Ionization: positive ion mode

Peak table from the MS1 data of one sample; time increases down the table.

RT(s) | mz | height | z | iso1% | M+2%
636 | 689.555 | 9.3e3 | - | - | -
636 | 423.768 | 9.3e3 | - | - | -
636 | 382.748 | 9.2e3 | - | - | -
636 | 294.833 | 9.0e3 | - | - | -
636 | 399.977 | 8.4e3 | - | - | -
636 | 394.750 | 8.1e3 | - | - | -
636 | 421.777 | 7.8e3 | - | - | -
636 | 822.639 | 7.7e3 | - | - | -
636 | 476.305 | 6.8e3 | - | - | -
636 | 384.773 | 6.6e3 | - | - | -
636 | 625.514 | 6.2e3 | - | - | -
636 | 544.333 | 5.7e3 | - | - | -
636 | 409.275 | 4.6e3 | - | - | -
636 | 475.215 | 4.5e3 | - | - | -
636 | 102.955 | 3.8e3 | - | - | -
637 | 143.981 | 1.6e4 | - | - | -
637 | 242.913 | 1.6e4 | - | - | -
637 | 377.739 | 1.1e4 | - | - | -
637 | 480.330 | 1.1e4 | - | - | -
637 | 142.983 | 9.7e3 | - | - | -
637 | 265.900 | 7.6e3 | - | - | -
637 | 730.582 | 7.4e3 | - | - | -
637 | 370.245 | 6.8e3 | - | - | -
637 | 404.257 | 6.4e3 | - | - | -
637 | 736.586 | 5.9e3 | - | - | -
637 | 360.848 | 5.9e3 | - | - | -
637 | 611.539 | 5.6e3 | - | - | -
637 | 537.709 | 5.4e3 | - | - | -
637 | 485.731 | 5.2e3 | - | - | -
637 | 802.676 | 5.0e3 | - | - | -
637 | 472.733 | 1.6e4 | - | - | -
637 | 347.817 | 1.6e4 | - | - | -
637 | 299.889 | 1.2e4 | - | - | -
637 | 167.987 | 1.1e4 | - | - | -
637 | 420.767 | 8.7e3 | - | - | -
637 | 463.261 | 8.2e3 | - | - | -
637 | 378.209 | 6.8e3 | - | - | -
637 | 284.924 | 5.0e3 | - | - | -
637 | 466.216 | 4.3e3 | - | - | -
637 | 248.900 | 1.2e4 | - | - | -
637 | 408.771 | 1.1e4 | - | - | -
637 | 303.883 | 9.2e3 | - | - | -
637 | 173.928 | 6.8e3 | - | - | -
637 | 177.955 | 3.9e3 | - | - | -
637 | 482.229 | 3.0e3 | - | - | -
638 | 126.970 | 1.4e4 | - | - | -
638 | 117.959 | 6.6e3 | - | - | -
638 | 108.961 | 6.2e3 | - | - | -
638 | 184.985 | 5.8e3 | - | - | -
638 | 217.104 | 5.4e3 | - | - | -
638 | 213.888 | 5.3e3 | - | - | -
638 | 479.722 | 3.5e3 | - | - | -
638 | 369.348 | 3.4e3 | - | - | -
638 | 464.270 | 3.1e3 | - | - | -
638 | 162.101 | 2.7e3 | - | - | -
638 | 115.963 | 1.8e4 | - | - | -
638 | 99.512 | 1.0e4 | - | - | -
638 | 238.943 | 9.3e3 | - | - | -
638 | 261.888 | 8.1e3 | - | - | -
638 | 254.915 | 7.6e3 | - | - | -
638 | 176.952 | 7.4e3 | - | - | -
638 | 237.862 | 6.5e3 | - | - | -
638 | 100.510 | 4.3e3 | - | - | -
638 | 277.856 | 4.0e3 | - | - | -
638 | 190.105 | 3.5e3 | - | - | -
638 | 861.510 | 2.9e3 | - | - | -
638 | 343.844 | 2.7e3 | - | - | -
638 | 91.008 | 2.6e3 | - | - | -
638 | 177.114 | 2.5e3 | - | - | -
638 | 486.247 | 2.5e3 | - | - | -
638 | 133.927 | 1.4e4 | - | - | -
638 | 125.083 | 1.3e4 | - | - | -
638 | 186.955 | 1.1e4 | - | - | -
638 | 91.504 | 1.0e4 | - | - | -
638 | 165.113 | 9.6e3 | - | - | -
638 | 197.915 | 8.7e3 | - | - | -
638 | 231.138 | 8.0e3 | - | - | -
638 | 156.985 | 7.9e3 | - | - | -
638 | 149.082 | 7.3e3 | - | - | -
638 | 259.892 | 6.9e3 | - | - | -
638 | 201.975 | 5.7e3 | - | - | -
638 | 296.859 | 4.8e3 | - | - | -
638 | 209.939 | 4.6e3 | - | - | -
638 | 101.951 | 4.6e3 | - | - | -
638 | 204.888 | 4.2e3 | - | - | -
638 | 293.856 | 3.9e3 | - | - | -
638 | 481.739 | 3.4e3 | - | - | -
638 | 134.070 | 3.0e3 | - | - | -
638 | 342.838 | 2.7e3 | - | - | -
638 | 178.950 | 2.4e3 | - | - | -
638 | 176.092 | 2.4e3 | - | - | -
639 | 184.002 | 1.9e4 | - | - | -
639 | 68.994 | 1.3e4 | - | - | -
639 | 272.933 | 9.1e3 | - | - | -
639 | 266.935 | 5.4e3 | - | - | -
639 | 195.994 | 2.8e3 | - | - | -
639 | 218.148 | 2.7e3 | - | - | -
639 | 298.867 | 2.3e3 | - | - | -
639 | 118.065 | 1.3e4 | - | - | -
639 | 98.512 | 9.6e3 | - | - | -
639 | 149.956 | 8.4e3 | - | - | -
639 | 127.966 | 7.1e3 | - | - | -
639 | 279.092 | 6.8e3 | - | - | -
639 | 69.994 | 4.7e3 | - | - | -
639 | 248.168 | 3.0e3 | - | - | -
639 | 290.946 | 2.8e3 | - | - | -
639 | 278.891 | 1.3e4 | - | - | -
639 | 276.895 | 1.0e4 | - | - | -
639 | 234.999 | 3.0e3 | - | - | -
639 | 323.936 | 2.9e3 | - | - | -
640 | 156.041 | 7.6e3 | - | - | -
640 | 127.457 | 3.2e3 | - | - | -
640 | 176.971 | 8.8e3 | - | - | -
640 | 189.961 | 5.5e3 | - | - | -
640 | 154.005 | 4.8e3 | - | - | -
640 | 229.939 | 3.3e3 | - | - | -
640 | 217.955 | 3.1e3 | - | - | -
640 | 188.918 | 2.5e3 | - | - | -
640 | 61.008 | 1.0e4 | - | - | -
640 | 73.532 | 5.2e3 | - | - | -
641 | 392.815 | 1.4e4 | - | - | -
641 | 240.965 | 3.1e3 | - | - | -
641 | 128.476 | 2.6e3 | - | - | -
641 | 248.900 | 7.2e3 | - | - | -
641 | 237.907 | 6.3e3 | - | - | -
641 | 231.904 | 6.1e3 | - | - | -
641 | 244.946 | 5.6e3 | - | - | -
641 | 227.945 | 2.3e3 | - | - | -
641 | 331.841 | 7.6e3 | - | - | -
641 | 56.966 | 4.8e3 | - | - | -
641 | 265.900 | 4.7e3 | - | - | -
641 | 315.876 | 3.5e3 | - | - | -
641 | 348.886 | 2.3e3 | - | - | -
642 | 123.040 | 1.7e4 | - | - | -
642 | 82.014 | 7.9e3 | - | - | -
642 | 325.870 | 4.2e3 | - | - | -
642 | 229.139 | 3.3e3 | - | - | -
642 | 278.024 | 3.0e3 | - | - | -
642 | 388.838 | 2.5e3 | - | - | -
642 | 132.963 | 2.4e3 | - | - | -
642 | 257.975 | 4.6e3 | - | - | -
642 | 372.869 | 3.9e3 | - | - | -
642 | 360.843 | 2.7e3 | - | - | -
642 | 290.941 | 2.9e3 | - | - | -
642 | 256.951 | 4.6e3 | - | - | -
642 | 282.903 | 4.3e3 | - | - | -
642 | 238.943 | 3.3e3 | - | - | -
642 | 349.855 | 3.0e3 | - | - | -
643 | 297.875 | 9.0e3 | - | - | -
643 | 148.976 | 6.5e3 | - | - | -
643 | 203.917 | 3.0e3 | - | - | -
643 | 257.979 | 4.4e3 | - | - | -
643 | 315.880 | 3.2e3 | - | - | -
643 | 89.940 | 5.1e3 | - | - | -
643 | 278.027 | 3.6e3 | - | - | -
643 | 290.944 | 3.5e3 | - | - | -
643 | 255.010 | 2.9e3 | - | - | -
644 | 171.992 | 1.7e4 | - | - | -
644 | 185.114 | 6.0e3 | - | - | -
644 | 226.952 | 4.1e3 | - | - | -
644 | 102.012 | 4.1e3 | - | - | -
644 | 338.900 | 3.3e3 | - | - | -
644 | 233.965 | 3.1e3 | - | - | -
644 | 176.554 | 3.7e3 | - | - | -
644 | 236.939 | 1.1e4 | - | - | -
644 | 168.024 | 4.8e3 | - | - | -
645 | 234.943 | 2.3e3 | - | - | -
646 | 298.044 | 3.8e3 | - | - | -
646 | 226.955 | 3.8e3 | - | - | -
646 | 261.898 | 4.9e3 | - | - | -
647 | 199.187 | 4.9e3 | - | - | -
647 | 363.896 | 3.5e3 | - | - | -
647 | 210.935 | 3.6e3 | - | - | -
647 | 244.949 | 3.4e3 | - | - | -
647 | 278.024 | 2.5e3 | - | - | -
647 | 302.927 | 7.3e3 | - | - | -
647 | 279.913 | 3.3e3 | - | - | -
647 | 236.070 | 3.1e3 | - | - | -
647 | 149.477 | 2.5e3 | - | - | -
648 | 279.092 | 7.0e3 | - | - | -
648 | 237.907 | 3.6e3 | - | - | -
649 | 340.880 | 2.4e3 | - | - | -
650 | 318.900 | 7.8e3 | - | - | -
650 | 202.014 | 2.3e3 | - | - | -
651 | 322.871 | 3.3e3 | - | - | -
651 | 407.828 | 2.3e3 | - | - | -
651 | 218.974 | 1.3e4 | - | - | -
651 | 199.976 | 4.5e3 | - | - | -
652 | 318.898 | 9.3e3 | - | - | -
652 | 320.939 | 2.6e3 | - | - | -
652 | 339.068 | 2.3e3 | - | - | -
652 | 157.464 | 3.5e3 | - | - | -
652 | 158.482 | 3.3e3 | - | - | -
653 | 298.045 | 4.0e3 | - | - | -
653 | 184.540 | 2.3e3 | - | - | -
653 | 155.990 | 5.2e3 | - | - | -
653 | 136.951 | 2.8e3 | - | - | -
654 | 275.888 | 3.8e3 | - | - | -
654 | 175.535 | 3.6e3 | 2 | 22 | -
654 | 234.946 | 7.2e3 | - | - | -
